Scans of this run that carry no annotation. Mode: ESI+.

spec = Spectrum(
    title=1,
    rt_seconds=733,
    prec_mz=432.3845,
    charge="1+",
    mz_array=[81.0702, 91.0544, 93.0701, 95.0856, 110.0966, 119.0857, 125.0964, 136.1124, 138.1280, 151.1120, 168.1387, 400.3580, 432.3803],
    intensity_array=[4, 22, 39, 5, 6, 83, 3, 100, 6, 37, 49, 8, 16]
)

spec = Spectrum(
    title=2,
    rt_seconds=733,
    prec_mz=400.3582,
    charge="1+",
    mz_array=[91.0543, 93.0701, 119.0858, 136.1123, 400.3553],
    intensity_array=[12, 8, 100, 30, 3]
)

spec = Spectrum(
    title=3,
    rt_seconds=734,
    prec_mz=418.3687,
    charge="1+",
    mz_array=[81.0701, 91.0544, 93.0701, 95.0857, 109.1014, 110.0966, 111.0804, 119.0857, 136.1123, 137.0964, 154.1229, 247.2428, 265.2530, 282.2793],
    intensity_array=[3, 10, 31, 15, 8, 6, 5, 26, 27, 14, 100, 3, 3, 11]
)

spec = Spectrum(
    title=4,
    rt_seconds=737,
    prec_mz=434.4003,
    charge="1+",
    mz_array=[81.0703, 91.0541, 93.0700, 98.0963, 105.0700, 107.0855, 110.0967, 133.1013, 150.1280, 151.1119, 168.1385, 284.2949],
    intensity_array=[5, 7, 100, 4, 6, 4, 16, 80, 14, 61, 30, 74]
)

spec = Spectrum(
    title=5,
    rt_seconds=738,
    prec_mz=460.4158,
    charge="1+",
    mz_array=[81.0702, 83.0856, 91.0544, 93.0700, 95.0856, 97.1013, 98.0965, 105.0700, 107.0857, 109.1010, 110.0966, 133.1014, 135.1169, 150.1281, 151.1120, 168.1386, 275.2731, 293.2843, 310.3109, 447.3476, 460.4101],
    intensity_array=[6, 4, 7, 100, 4, 4, 4, 7, 4, 4, 18, 81, 3, 11, 56, 33, 4, 3, 13, 3, 19]
)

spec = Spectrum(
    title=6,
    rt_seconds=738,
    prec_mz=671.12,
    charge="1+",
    mz_array=[91.0574, 169.9709, 178.8960, 245.8141, 359.0313, 390.9716, 543.4505, 574.1144, 599.1663, 633.1438, 635.1423, 671.1197],
    intensity_array=[7, 4, 4, 4, 5, 4, 5, 5, 6, 19, 100, 61]
)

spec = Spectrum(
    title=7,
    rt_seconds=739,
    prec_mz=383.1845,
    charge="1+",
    mz_array=[142.9388, 304.3056, 383.1827],
    intensity_array=[27, 1, 100]
)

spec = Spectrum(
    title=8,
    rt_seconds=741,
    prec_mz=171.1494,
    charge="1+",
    mz_array=[83.0857, 89.0711, 171.1494],
    intensity_array=[13, 68, 100]
)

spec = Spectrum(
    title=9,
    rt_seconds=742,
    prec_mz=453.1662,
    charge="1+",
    mz_array=[371.1638, 385.1792],
    intensity_array=[14, 100]
)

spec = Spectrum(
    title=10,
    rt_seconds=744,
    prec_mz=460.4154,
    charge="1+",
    mz_array=[81.0701, 83.0857, 91.0542, 93.0701, 95.0856, 98.0965, 105.0698, 107.0859, 109.1011, 110.0966, 119.0858, 133.1014, 150.1280, 151.1120, 168.1385, 275.2746, 310.3104, 372.8780],
    intensity_array=[11, 5, 4, 100, 3, 5, 5, 4, 4, 13, 4, 77, 14, 59, 34, 4, 22, 3]
)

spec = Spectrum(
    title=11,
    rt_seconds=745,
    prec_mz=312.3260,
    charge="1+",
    mz_array=[83.0858, 85.1015, 88.0758, 90.9767, 95.0857, 97.1012, 102.0914, 116.1071, 130.1226, 186.1858, 200.2013, 312.3269],
    intensity_array=[1, 1, 9, 1, 1, 1, 6, 2, 1, 1, 1, 100]
)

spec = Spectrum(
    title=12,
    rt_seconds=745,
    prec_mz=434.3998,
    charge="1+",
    mz_array=[79.0545, 81.0699, 93.0700, 95.0856, 121.1013, 138.1279, 152.1433, 153.1276, 170.1543, 402.3037, 402.3730],
    intensity_array=[16, 4, 38, 7, 65, 76, 7, 100, 11, 6, 16]
)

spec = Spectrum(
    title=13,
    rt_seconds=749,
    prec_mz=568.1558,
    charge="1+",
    mz_array=[91.0575, 107.0524, 149.0452, 163.0607, 167.0557, 181.0713, 237.0792, 283.0316, 297.0460, 299.0617, 344.9770, 359.0278, 415.0373, 418.9941, 431.0324, 433.0470, 519.1031],
    intensity_array=[26, 8, 15, 30, 25, 63, 11, 7, 29, 22, 57, 6, 43, 4, 7, 4, 100]
)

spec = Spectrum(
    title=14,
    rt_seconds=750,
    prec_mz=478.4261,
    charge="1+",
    mz_array=[81.0702, 182.1542, 214.1805, 446.4001],
    intensity_array=[5, 81, 100, 7]
)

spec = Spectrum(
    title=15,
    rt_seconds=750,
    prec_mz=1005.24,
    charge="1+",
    mz_array=[91.0576, 112.8531, 137.0120, 167.0556, 270.9797, 287.0062, 299.0604, 300.0670, 301.0590, 302.0619, 323.3981, 355.0706, 356.0716, 357.0676, 362.0266, 485.5118, 752.9069, 1005.2432],
    intensity_array=[36, 5, 5, 12, 6, 8, 8, 7, 11, 10, 6, 7, 8, 10, 6, 7, 7, 100]
)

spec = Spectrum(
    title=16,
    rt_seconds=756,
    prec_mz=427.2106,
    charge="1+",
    mz_array=[90.9769, 142.9391, 385.1800, 386.1824, 427.2108],
    intensity_array=[2, 14, 6, 51, 100]
)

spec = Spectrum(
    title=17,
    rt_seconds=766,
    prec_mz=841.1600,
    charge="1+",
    mz_array=[91.0575, 121.0008, 167.0552, 227.2009, 228.2053, 285.0096, 287.0129, 288.0071, 841.1548],
    intensity_array=[36, 6, 7, 36, 9, 8, 5, 5, 100]
)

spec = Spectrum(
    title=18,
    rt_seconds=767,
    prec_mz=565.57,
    mz_array=[281.2953, 282.2791, 299.3055, 309.3264, 310.3104, 327.3371, 565.5630],
    intensity_array=[31, 97, 22, 29, 100, 21, 22]
)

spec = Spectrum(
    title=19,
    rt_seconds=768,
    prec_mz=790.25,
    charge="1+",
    mz_array=[91.0575, 114.0735, 149.0451, 167.0557, 181.0715, 223.0641, 225.0433, 227.0228, 237.0796, 239.0952, 266.9991, 268.9782, 281.0507, 283.0311, 285.0097, 299.0616, 303.0205, 324.9863, 341.0190, 342.9976, 344.9765, 355.0705, 359.0291, 371.1017, 373.0807, 415.0367, 429.0894, 503.1053],
    intensity_array=[75, 6, 13, 33, 4, 18, 23, 4, 100, 13, 4, 9, 11, 5, 65, 96, 6, 4, 5, 6, 10, 86, 66, 19, 9, 7, 24, 5]
)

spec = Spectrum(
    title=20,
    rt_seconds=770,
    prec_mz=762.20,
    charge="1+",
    mz_array=[91.0575, 167.0556, 223.0641, 224.0646, 225.0433, 225.0624, 226.0433, 227.0414, 239.0948, 268.9770, 270.9758, 285.0097, 286.0099, 287.0072, 299.0612, 300.0628, 301.0591, 303.0197, 355.0703, 356.0716, 357.0687, 359.0290, 361.0267, 371.1016, 372.1041, 373.0958, 375.0784, 431.0876],
    intensity_array=[100, 21, 27, 7, 32, 9, 8, 7, 7, 12, 6, 68, 22, 39, 65, 23, 31, 9, 79, 41, 73, 14, 7, 20, 11, 15, 10, 7]
)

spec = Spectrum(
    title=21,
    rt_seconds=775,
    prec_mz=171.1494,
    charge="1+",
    mz_array=[83.0858, 89.0711, 171.1494],
    intensity_array=[10, 69, 100]
)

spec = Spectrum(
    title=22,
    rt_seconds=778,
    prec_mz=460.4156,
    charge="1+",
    mz_array=[81.0703, 91.0543, 93.0700, 95.0856, 110.0966, 119.0857, 125.0961, 136.1123, 138.1281, 151.1120, 168.1384, 428.3896],
    intensity_array=[4, 21, 38, 6, 5, 87, 3, 100, 5, 37, 40, 10]
)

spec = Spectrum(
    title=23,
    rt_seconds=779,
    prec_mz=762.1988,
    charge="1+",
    mz_array=[91.0575, 167.0561, 223.0637, 224.0647, 225.0429, 225.0612, 226.0434, 227.0416, 268.9788, 281.0515, 285.0088, 286.0085, 287.0064, 297.0826, 299.0608, 300.0617, 301.0598, 355.0706, 356.0715, 357.0686, 359.0285, 360.0307, 361.0273, 371.1013, 373.0959, 375.0803, 431.0880, 447.3498],
    intensity_array=[84, 17, 54, 13, 50, 9, 14, 16, 7, 11, 50, 6, 34, 7, 100, 41, 58, 87, 40, 75, 16, 8, 17, 18, 20, 6, 21, 10]
)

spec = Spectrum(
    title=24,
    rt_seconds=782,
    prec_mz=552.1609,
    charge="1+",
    mz_array=[91.0575, 149.0451, 167.0556, 181.0711, 237.0794, 239.0953, 281.0508, 283.0303, 299.0616, 344.9771, 359.0289, 415.0374, 503.1081],
    intensity_array=[8, 8, 20, 3, 5, 6, 10, 4, 100, 12, 6, 10, 11]
)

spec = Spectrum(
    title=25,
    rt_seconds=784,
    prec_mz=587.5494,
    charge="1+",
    mz_array=[81.0702, 89.0599, 90.9768, 109.9728, 133.0858, 158.9636, 226.9528, 232.0268, 235.9115, 238.9079, 250.3055, 291.7623, 303.8978, 306.8934, 371.1639, 372.1689, 410.4581, 519.2632, 576.4885, 576.8229, 587.5497],
    intensity_array=[1, 2, 39, 2, 1, 5, 2, 2, 3, 2, 1, 1, 3, 2, 18, 10, 2, 8, 9, 6, 100]
)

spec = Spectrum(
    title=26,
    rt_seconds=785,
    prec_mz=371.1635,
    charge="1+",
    mz_array=[90.9768, 93.0703, 124.0872, 139.9883, 204.8538, 220.9347, 230.8692, 234.9704, 281.9189, 297.3340, 319.8750, 371.1636],
    intensity_array=[23, 1, 3, 1, 1, 3, 1, 1, 1, 1, 7, 100]
)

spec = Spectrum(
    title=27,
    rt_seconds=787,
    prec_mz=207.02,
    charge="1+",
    mz_array=[115.9642, 116.9719, 133.9748, 156.9906, 165.1140, 165.9913, 184.0018],
    intensity_array=[100, 5, 29, 7, 3, 8, 13]
)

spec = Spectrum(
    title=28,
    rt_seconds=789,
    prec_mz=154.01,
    mz_array=[84.9599, 89.0021, 89.9508, 90.0009, 90.9479, 98.0072, 99.0061, 101.0115, 102.0112, 102.9705, 111.9686, 112.0180, 112.9667, 113.0168, 113.9638, 117.9596, 117.9981, 119.9572, 120.9807, 130.9668, 130.9777, 130.9894, 131.9748, 137.9680, 141.9586, 142.9732, 143.9967, 148.9772],
    intensity_array=[100, 42, 13, 79, 13, 15, 34, 57, 6, 19, 9, 8, 97, 23, 33, 11, 4, 21, 9, 7, 32, 11, 15, 9, 19, 11, 4, 11]
)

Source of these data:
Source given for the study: environmental samples
MS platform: Q Exactive
Preparation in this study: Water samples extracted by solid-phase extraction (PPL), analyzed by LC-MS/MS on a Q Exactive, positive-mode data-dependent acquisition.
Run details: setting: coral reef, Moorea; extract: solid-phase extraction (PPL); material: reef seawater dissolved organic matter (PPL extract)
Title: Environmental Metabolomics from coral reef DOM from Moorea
